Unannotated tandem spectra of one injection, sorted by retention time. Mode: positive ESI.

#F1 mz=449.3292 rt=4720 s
strong (>30%): 389.1940 391.1378 431.3156
medium (5-30%): 141.1410 142.1355 179.0195 290.2091 291.2722 309.2678 340.8605 361.4117 377.3558 385.1460 388.0703 390.2404 392.9630 403.4487 404.2662 405.9955 413.4479 421.2725 432.3685

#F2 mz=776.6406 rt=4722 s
strong (>30%): 184.0133
medium (5-30%): 185.0542 591.4955 616.1750 632.7672 716.3961 717.3630 719.4376 731.8665 733.6598 734.4393 758.7758 759.6520
weak (<5%): 492.4800 535.5695 549.0496 635.7491 660.5972 694.4734 701.5048 732.6808 740.8862

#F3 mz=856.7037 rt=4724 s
strong (>30%): 184.0245
weak (<5%): 184.8259 508.5620 588.5322 592.5382 599.6829 673.6454 796.5214 838.5674 839.4293

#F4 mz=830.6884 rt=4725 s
strong (>30%): 184.0092
weak (<5%): 184.9751 566.3711 647.8724 812.6671 813.3907

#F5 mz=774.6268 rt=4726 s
strong (>30%): 183.9520
medium (5-30%): 731.5747 756.5519 757.6552
weak (<5%): 267.2423 274.1420 390.3451 396.0237 482.2736 520.0265 546.6168 590.6175 633.6365 644.3197 675.5828 714.8062 717.4034 723.0519 727.8674 742.8669 746.8024 758.3964

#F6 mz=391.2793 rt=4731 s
strong (>30%): 148.9484 279.1158
medium (5-30%): 113.0794 166.9875 261.0386 373.3919
weak (<5%): 195.1995 259.7861 275.1809 331.0782 333.1059 347.2491 349.1886 355.3404 363.3454 374.3170

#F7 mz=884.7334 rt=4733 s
strong (>30%): 183.9475
medium (5-30%): 184.9600 628.4746 824.5898 866.7036 867.5601
weak (<5%): 478.4093 504.4424 600.6415 601.8082 620.5704 625.7869 725.9924 799.7954 823.4364 826.0521 826.8163 840.5679 843.6389 844.9282 852.8163 874.9828

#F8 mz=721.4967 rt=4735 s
strong (>30%): 184.0293 703.4058
medium (5-30%): 185.0771 595.5470 658.0565 661.4004 663.2452 677.0441 704.5441
weak (<5%): 343.1233 533.4781 552.0626 593.2231 606.4497 617.3265 652.7976 662.1893 679.2947 685.8134 687.6003 691.4443 693.4648

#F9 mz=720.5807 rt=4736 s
strong (>30%): 184.0241
medium (5-30%): 660.5219 702.3694 703.1410 703.7679
weak (<5%): 184.9803 358.0851 418.3276 482.4093 547.9581 579.5148 580.3832 589.5299 594.5598 635.3043 662.3016 675.5580 684.4177 685.8199 688.5341 690.4214 712.0634

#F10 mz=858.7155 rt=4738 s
strong (>30%): 183.9893
medium (5-30%): 185.0006 841.6376
weak (<5%): 186.1299 464.4377 594.4707 602.3199 688.5583 719.3840 727.6085 782.9513 797.7144 801.1406 815.8157 840.7341 849.3698

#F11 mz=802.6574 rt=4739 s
strong (>30%): 184.0011
medium (5-30%): 784.5344
weak (<5%): 185.0264 546.4436 578.7538 614.6505 619.3986 620.4355 661.5658 679.7091 690.6769 742.6923 743.6390 744.5088 745.6384 757.6913 760.5970 766.5961 771.1306 772.9010 785.7684 793.8821

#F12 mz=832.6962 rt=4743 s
strong (>30%): 184.0068
medium (5-30%): 185.0067 186.0661 355.1161 578.3821 650.3400 745.7635 772.3878 773.2295 774.8517 788.4044 814.7917
weak (<5%): 266.9707 281.1261 535.4398 736.8820 745.1469 789.7677 796.4675 798.6343 808.1693 823.5548

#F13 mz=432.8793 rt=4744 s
strong (>30%): 320.9204 322.9085
medium (5-30%): 208.9231 210.9041 319.0047 414.3623 415.2397
weak (<5%): 320.2658 372.6520 375.0024 387.1754 390.3358 396.6664 416.3643

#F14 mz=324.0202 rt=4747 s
strong (>30%): 263.9521 265.0029
medium (5-30%): 305.2545 306.1454 307.1000
weak (<5%): 181.1538 205.0795 211.1759 212.1194 239.1935 252.1710 260.0901 261.2009 262.9753 266.1145 277.1879 278.1729 279.2344 282.2021 287.9971 296.3639 303.1451

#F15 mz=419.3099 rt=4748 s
strong (>30%): 149.0210
medium (5-30%): 95.0837 109.0987 117.0680 135.0785 207.9615 222.9803 224.9742 264.9838 303.2431 316.9414 360.8335 361.0127 361.1670 395.7214
weak (<5%): 123.0788 174.0166 179.0253 295.1647 316.9935 339.3004 401.3052

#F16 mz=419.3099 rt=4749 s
strong (>30%): 127.0788 275.1820 293.1830 401.3460
medium (5-30%): 85.1178 148.9776 273.9962 359.1407 360.8837 362.2241 383.2480 402.2251
weak (<5%): 71.0983 135.0457 141.1238 261.1357 265.3109 289.1778 297.2456 345.0786 363.2283 384.2782

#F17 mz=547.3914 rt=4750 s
strong (>30%): 305.1367 435.2900 530.4364
medium (5-30%): 323.2253 487.2847 489.2995 529.5137 538.4225
weak (<5%): 193.0654 417.3368 434.0547 451.0186 461.5158 471.3331 486.6788 488.2191 491.3546 503.4075 511.5759 518.7654 528.5734 531.0496

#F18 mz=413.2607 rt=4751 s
strong (>30%): 301.1163 353.2077 395.3015
medium (5-30%): 171.0417 255.1924 269.2345 313.2090 355.1526 367.4469 371.1985 396.2529
weak (<5%): 129.0727 213.1424 222.2547 253.1848 254.2914 273.2361 281.1614 325.2024 377.2012 385.2403 394.3685

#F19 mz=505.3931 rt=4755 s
strong (>30%): 447.2794 487.4410 488.3069 496.7526
medium (5-30%): 226.9996 411.3375 443.4119 445.1937 446.1440 448.0368 459.4222 460.7931 463.3749 469.3405 470.3615 473.3207 476.5387
weak (<5%): 267.1284 429.3982 462.4227 478.5226 489.3900

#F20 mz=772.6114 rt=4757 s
strong (>30%): 184.0605
medium (5-30%): 504.6609 508.4099 712.4987 713.6263 714.5332 729.5020 754.7264 755.7089
weak (<5%): 406.2669 422.2565 451.5095 462.2759 510.4247 540.1567 695.3636 716.7274 744.8318 745.4716 756.4282 757.0730 763.6420

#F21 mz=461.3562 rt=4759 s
strong (>30%): 149.0208 222.9727 223.9744 224.9748
medium (5-30%): 95.0842 109.0992 123.1153 137.9983 138.9830 179.0234 205.9680
weak (<5%): 97.0632 97.0996 119.0841 133.1001 135.1141 161.9987 207.9714 266.9829 314.8838 403.2264 459.1763

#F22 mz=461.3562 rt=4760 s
strong (>30%): 141.1402 289.1782 303.2068 401.0518 403.1826 443.2875
medium (5-30%): 99.1330 155.1044 181.1028 270.0061 307.1629 317.7894 321.1382 367.3662 387.4128 401.9712 417.1362 418.0750 419.3072 444.2533 452.6616 459.1790

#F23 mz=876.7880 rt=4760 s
strong (>30%): 184.0703 577.5096 603.5253
medium (5-30%): 95.0842 97.0999 109.0996 121.0991 123.1148 146.9794 239.2332 247.2379 265.2484 575.4958 671.6250 693.5967 817.5932
weak (<5%): 111.1155 137.1298 149.1306 185.0737 579.5134 605.5300

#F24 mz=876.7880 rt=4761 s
strong (>30%): 577.6234 603.6234 817.6860
medium (5-30%): 575.7307 579.5879 605.7606 818.8448 858.6987 859.8019
weak (<5%): 493.5961 549.6188 578.5122 597.5970 602.6440 604.6080 648.6508 789.8058 801.9031 814.9812 816.5315 841.8947 867.8403

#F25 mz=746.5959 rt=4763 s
strong (>30%): 184.0263 605.5472
medium (5-30%): 547.3306 728.7885 729.7013
weak (<5%): 184.9306 490.6619 553.5834 606.2904 686.2263 687.2676 688.2362 689.0786 703.5148 710.6792 711.5553 727.9509

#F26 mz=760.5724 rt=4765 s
strong (>30%): 184.0125
medium (5-30%): 505.1261 619.7671 702.9683 742.7311 743.7106
weak (<5%): 281.0847 283.0704 430.2327 431.2064 476.8939 503.2175 504.3347 522.3882 547.4158 699.8746 700.8856 701.9575 717.6158 725.2004 741.8707 751.4771

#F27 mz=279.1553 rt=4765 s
strong (>30%): 149.0211 205.9715 206.9698 219.0363
medium (5-30%): 95.0844 109.0998 121.0992 123.0789 123.1150 135.1148 177.1271 182.9892 201.0433 207.9719 218.9055 221.0048 222.9729 223.9736 236.9978 237.0468 261.1581 261.2151

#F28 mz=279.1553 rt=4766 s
strong (>30%): 167.1221 204.9770 219.0677 261.1781
medium (5-30%): 115.1564 135.0964 137.0157 148.9644 161.2063 177.1740 179.1559 181.0893 199.0346 203.1199 221.0194 233.1418 236.1492 237.2193 262.1926
weak (<5%): 81.0612 178.2099 204.1961

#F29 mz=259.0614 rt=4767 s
strong (>30%): 199.0712 217.0816 241.1128 242.1139
medium (5-30%): 114.9523 131.1654 175.1001 183.1898 184.0214 185.0031 197.2520 200.0923 203.1689 211.2676 213.0345 214.0838 215.1219 223.0823 223.9359 230.2515 231.1560 240.1200

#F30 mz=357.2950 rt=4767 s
strong (>30%): 115.0373
medium (5-30%): 95.0845 97.1001 104.9856 107.0846 109.0993 114.9534 116.9665 123.1148 135.1144 175.1443 223.9824 224.9756 256.9450 266.9993 285.0040 287.0013 296.9168 300.1934 314.9219 332.9329 339.2570

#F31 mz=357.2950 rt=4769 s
strong (>30%): 114.9801 245.1204 297.2352 315.1440 339.1879 340.1920
medium (5-30%): 133.0075 221.1643 227.0477 229.2341 252.1821 258.2685 261.1352 265.2957 269.2014 283.2415 298.1094 299.1187 311.2652 321.2901 325.1617 329.3618

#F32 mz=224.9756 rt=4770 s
strong (>30%): 179.1256 183.8994 207.2057
medium (5-30%): 122.1608 133.1500 137.1108 139.0791 150.1530 151.0111 155.0524 168.1798 168.9435 182.1227 183.2058 197.2275 199.1724 208.1455
weak (<5%): 126.1091 147.1158 165.2021 165.8230 189.0706

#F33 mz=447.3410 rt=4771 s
strong (>30%): 141.0227 289.0922 307.1305
medium (5-30%): 99.1213 149.0139 429.3025
weak (<5%): 167.0918 287.2472 368.1376 373.2002 387.1385 389.0571 391.4520 405.3705 415.2724 419.5078 425.7940 430.2733 433.4684 439.3161

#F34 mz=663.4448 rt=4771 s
strong (>30%): 495.2581 551.3193
medium (5-30%): 439.1964 607.3809
weak (<5%): 663.4472

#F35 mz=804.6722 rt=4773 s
strong (>30%): 183.9579
medium (5-30%): 184.9694 591.5051 663.5537 786.6278
weak (<5%): 460.8248 516.3758 566.5773 617.3689 621.3546 658.3054 702.5067 703.7917 715.7466 742.7565 744.3119 746.5514 770.7090 774.7936 779.5488 787.4885 793.0834

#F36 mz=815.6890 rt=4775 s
strong (>30%): 184.0081 797.7234
medium (5-30%): 297.2715 553.6230 559.3931 573.4755 676.4777 730.5602 755.6733 757.0161 771.6863 779.4474 785.3733 787.5905 798.5786
weak (<5%): 587.7131 599.4072 699.6252 705.7594 719.2024 754.4382 811.6462

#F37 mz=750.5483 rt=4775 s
strong (>30%): 184.0702
medium (5-30%): 124.9978 185.0738 186.0741 316.8974 398.9891 399.9891 400.9901
weak (<5%): 91.0523 93.0686 95.0838 104.1055 105.0683 107.0839 109.0996 119.0829 121.0985 125.1106 135.0785 314.8981 315.8969 387.2850

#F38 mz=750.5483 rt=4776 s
strong (>30%): 184.0436 364.1897 390.3214 690.5938 691.9895 692.9589 707.3564 731.9629 732.6218 733.5330
medium (5-30%): 185.0121 361.2426 387.3762 520.6254 607.5219 609.5816 649.8337 652.6254 662.5502 689.6624 708.1189 714.3357

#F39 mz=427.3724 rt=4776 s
strong (>30%): 101.0583 111.0425 129.0528
medium (5-30%): 147.0633 185.1136 203.1249 269.2075 300.9513
weak (<5%): 95.0842 97.0998 109.0995 137.1044 139.1097 207.9662 224.9723 234.1088 295.1456 308.9181 312.9173 324.3216 330.9581 391.2490

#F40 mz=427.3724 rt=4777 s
strong (>30%): 269.1612 287.1859
medium (5-30%): 128.9592 315.2237 367.0513 409.3149 410.2027
weak (<5%): 100.9705 110.9803 185.1322 203.1083 251.1629 269.9119 271.1615 297.2653 299.1461 368.0688 369.2249 370.1380 381.3766 411.0928 418.4655

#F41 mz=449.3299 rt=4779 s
strong (>30%): 389.1378 391.1204 431.4099
medium (5-30%): 141.0995 142.1421 179.1942 219.1400 267.2017 277.2838 290.3084 291.1888 308.1987 321.3560 335.1590 372.2053 387.2715 405.0342 407.1221 413.2426 420.3313 430.7858 432.3319

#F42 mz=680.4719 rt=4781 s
strong (>30%): 620.4126 624.4141 662.4785 663.4878
medium (5-30%): 429.3326 525.0941 562.5911 584.2902 595.0269 603.4161 617.2703 621.7162 622.3252 628.4193 629.1499 630.6392 634.4178 636.6147 638.4113 642.3231 644.4328 671.8693

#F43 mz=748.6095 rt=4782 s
strong (>30%): 183.9949
medium (5-30%): 364.3740 690.2974 705.5140 730.0231 730.8113 731.6581
weak (<5%): 185.0023 186.0705 385.2403 404.2354 447.4575 465.3455 493.0987 508.2332 563.5144 607.6708 688.4835 712.6122 713.4751 726.5195 739.6724

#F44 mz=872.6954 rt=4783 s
strong (>30%): 184.0850 855.7511
medium (5-30%): 492.5186 573.3792 575.5111 599.6801 687.9030 812.6761 813.7058 815.1232 837.8572 854.5519
weak (<5%): 464.5240 579.5505 616.0638 687.2367 740.8752 782.3871 844.1417 845.1111 856.5978 863.6476

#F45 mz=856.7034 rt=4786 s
strong (>30%): 183.9680
weak (<5%): 184.8937 504.4459 572.8060 574.6654 577.7035 588.6572 592.5201 599.8823 600.6600 673.6892 796.8187 797.9335 838.1146 838.9501

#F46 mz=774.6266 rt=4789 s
strong (>30%): 184.0495
medium (5-30%): 731.6060 756.8108
weak (<5%): 183.1291 185.0641 186.1201 354.4313 445.3328 488.1145 534.8116 540.4072 573.6468 578.5457 633.7551 695.8441 714.8458 716.2263 725.0237 730.6492 732.7072 742.5553 754.0979

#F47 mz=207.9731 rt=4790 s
strong (>30%): 165.1475 167.1256 190.1610 191.2089
medium (5-30%): 112.1438 134.1207 136.0411 151.1053 193.1122
weak (<5%): 108.0212

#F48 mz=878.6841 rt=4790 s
strong (>30%): 146.9795 184.0703 673.6384 819.6107
medium (5-30%): 97.0999 111.1152 695.6201 878.6891
weak (<5%): 95.0842 109.0998 123.1145 124.9984 125.1303 206.9625 265.2483 283.2540 307.2934 391.3873 577.5105 578.5113 579.5237 605.5412

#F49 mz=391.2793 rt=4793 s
strong (>30%): 148.9733 279.1015
medium (5-30%): 113.0514 166.9439 261.0920 373.2258
weak (<5%): 195.1364 251.1003 331.1236 333.1022 345.2343 346.7954 347.9310 349.1454 374.1772

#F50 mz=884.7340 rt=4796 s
strong (>30%): 183.9785
medium (5-30%): 185.1021 824.3650 826.5709 866.6832 867.7349
weak (<5%): 186.1817 502.7096 537.5007 551.4763 592.5920 599.5417 601.9720 618.8778 620.4417 628.4694 686.0107 797.6816 799.8013 808.0518 853.2638 875.0796

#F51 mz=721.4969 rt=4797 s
strong (>30%): 183.9919 703.2864
medium (5-30%): 185.0656 595.2964 647.5739 658.3782 661.2688 662.1949 704.3394
weak (<5%): 251.2158 381.3575 533.4301 559.8521 579.5850 634.5869 663.0642 665.6553 677.2889 685.5267 689.2821 705.2662 712.6627

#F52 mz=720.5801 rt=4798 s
strong (>30%): 183.9760
medium (5-30%): 660.2836 702.5443 703.5051
weak (<5%): 184.9013 454.1854 463.4438 465.3465 480.2548 492.3641 537.6331 551.0497 577.4979 579.5262 594.4797 605.5410 635.7749 661.0249 662.3770 676.5959 684.2391 690.4143

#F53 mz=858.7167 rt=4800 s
strong (>30%): 183.9720
medium (5-30%): 185.0616 841.5597
weak (<5%): 186.0294 601.5314 675.5928 773.4380 795.5730 799.7794 800.8562 826.4065 840.4070

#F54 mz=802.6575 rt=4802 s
strong (>30%): 183.9795
weak (<5%): 415.3787 459.4267 464.3655 482.5573 508.5119 545.6128 546.6537 547.2755 634.6161 684.4471 690.9451 742.5443 743.6929 745.4958 756.4973 759.5035 767.0554 784.2797 785.1260 785.8318 786.5454

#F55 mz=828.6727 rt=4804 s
strong (>30%): 183.9760
medium (5-30%): 573.0220 768.6284 769.7423 810.4901 811.5667
weak (<5%): 411.3627 464.5470 545.5233 550.8278 560.5108 572.1917 582.6046 588.5877 626.4658 669.7889 687.7599 770.9093 771.9017 787.3984 797.8600 801.4139

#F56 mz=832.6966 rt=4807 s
strong (>30%): 184.0130
medium (5-30%): 185.0667 186.0514 355.2103 561.5951 747.4143 772.3052 773.6082 814.4529 815.7429
weak (<5%): 429.3066 479.5645 543.5329 548.5751 550.4315 573.4509 577.6903 658.2274 691.8485 745.6448 797.6189 827.3246

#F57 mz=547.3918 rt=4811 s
strong (>30%): 305.0844 435.2448 530.4498
medium (5-30%): 323.1708 417.0026 487.1111 489.1021 529.4451
weak (<5%): 192.9618 404.2255 415.1973 433.4509 459.3927 463.1493 475.3817 484.0442 488.0544 490.0588 503.4433 531.1509 538.3110 539.0603

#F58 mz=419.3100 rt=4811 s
strong (>30%): 149.0210 360.8341
medium (5-30%): 109.0998 123.0793 135.0784 318.9636 359.0439 361.1723
weak (<5%): 101.9355 117.0680 170.9502 222.9762 289.6846

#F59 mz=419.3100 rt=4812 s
strong (>30%): 127.1382 275.1566 293.1939 401.3008
medium (5-30%): 85.1083 149.0417 359.1691 361.2557 402.2432
weak (<5%): 113.1451 221.0975 261.3025 273.1177 307.3142 315.1244 360.1375 363.3737 374.9419 377.3446 378.2834 383.3253 410.7340

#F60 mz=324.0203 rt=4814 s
strong (>30%): 264.0142 264.9722
medium (5-30%): 305.2458 306.2345 307.1881
weak (<5%): 141.9651 222.1512 239.1176 261.2726 266.1515 268.2116 271.1195 278.3313 281.1634 282.1475 296.1796

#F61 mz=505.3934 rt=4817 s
strong (>30%): 487.3401 488.2963
medium (5-30%): 329.2355 341.1274 420.2926 421.1956 431.2756 445.2155 446.1478 447.2123 448.2776 462.1345 469.5687 496.3221 496.9834
weak (<5%): 319.1365 327.1109 367.2945 459.3822 474.2082 489.1969 501.2290

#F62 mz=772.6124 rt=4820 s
strong (>30%): 184.0161
medium (5-30%): 713.3334 714.8055 729.7174 741.9525 754.6281 755.5526
weak (<5%): 166.0774 180.1063 504.4026 529.4001 532.5583 536.3802 564.8633 622.4918 674.9149 687.5800 692.3409 697.4374 702.2300 737.8252 740.5594

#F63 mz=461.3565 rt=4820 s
strong (>30%): 149.0211 222.9732 223.9746
medium (5-30%): 95.0841 109.0993 123.0787 123.1154 135.1143 137.9986 161.9975 179.0239 197.0343 205.9647 206.9615 207.9611 224.9759 255.1159 403.2253 459.1802
weak (<5%): 106.8691 271.7175 362.0048

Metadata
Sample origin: Homo sapiens
MS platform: LTQ Orbitrap Velos
Strain: Calu-3
Extract: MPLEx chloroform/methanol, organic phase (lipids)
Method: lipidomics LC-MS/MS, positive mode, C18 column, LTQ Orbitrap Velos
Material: cultured lung cells, lipid extract
Time: 48 h
Treatment: pandemic H1N1 influenza virus (Cal04)
Project: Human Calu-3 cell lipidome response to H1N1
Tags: omics, lipidomics, H7N9
